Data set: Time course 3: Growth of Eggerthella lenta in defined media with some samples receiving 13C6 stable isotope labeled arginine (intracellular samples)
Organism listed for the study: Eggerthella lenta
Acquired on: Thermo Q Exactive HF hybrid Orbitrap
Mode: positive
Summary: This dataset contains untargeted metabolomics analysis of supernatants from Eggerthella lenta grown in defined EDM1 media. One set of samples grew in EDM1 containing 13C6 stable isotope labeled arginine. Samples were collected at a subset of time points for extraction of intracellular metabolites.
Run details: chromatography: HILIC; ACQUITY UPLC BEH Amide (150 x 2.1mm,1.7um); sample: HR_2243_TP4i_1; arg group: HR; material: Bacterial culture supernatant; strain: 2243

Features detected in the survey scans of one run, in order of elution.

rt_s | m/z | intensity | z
89 | 234.1153 | 7.5e4 | -
89 | 143.0898 | 5.1e4 | -
89 | 74.0848 | 1.1e5 | -
89 | 166.1090 | 8.8e4 | -
89 | 536.7275 | 6.9e4 | -
89 | 99.9481 | 6.5e4 | -
89 | 130.0501 | 5.1e4 | -
90 | 86.0601 | 7.1e5 | -
90 | 90.0735 | 8.1e4 | -
90 | 213.9754 | 4.4e4 | -
91 | 390.8380 | 6.0e4 | -
92 | 248.8630 | 9.9e4 | -
92 | 146.9874 | 8.9e4 | -
92 | 119.0716 | 5.2e4 | -
92 | 97.0398 | 2.0e5 | -
92 | 156.1498 | 6.9e4 | -
92 | 94.0653 | 5.8e4 | -
92 | 198.1348 | 4.2e4 | -
93 | 214.0331 | 3.8e5 | -
93 | 214.1439 | 3.0e5 | -
93 | 272.2951 | 2.6e5 | -
93 | 196.1547 | 1.1e5 | -
93 | 182.9399 | 9.5e4 | -
93 | 198.1961 | 8.9e4 | -
93 | 196.1196 | 8.8e4 | -
93 | 184.5399 | 7.0e4 | -
93 | 404.8165 | 5.1e4 | -
93 | 73.0649 | 4.5e4 | -
93 | 154.1340 | 4.2e4 | -
93 | 141.9524 | 3.3e5 | -
93 | 300.8975 | 2.1e5 | -
93 | 104.0707 | 9.2e4 | -
93 | 213.1970 | 9.0e4 | -
93 | 84.0445 | 6.3e4 | -
93 | 106.0500 | 5.3e4 | -
93 | 139.9924 | 4.7e4 | -
93 | 182.0221 | 4.6e4 | -
94 | 270.0424 | 1.2e5 | -
94 | 130.0977 | 1.1e5 | -
94 | 197.1670 | 8.3e4 | -
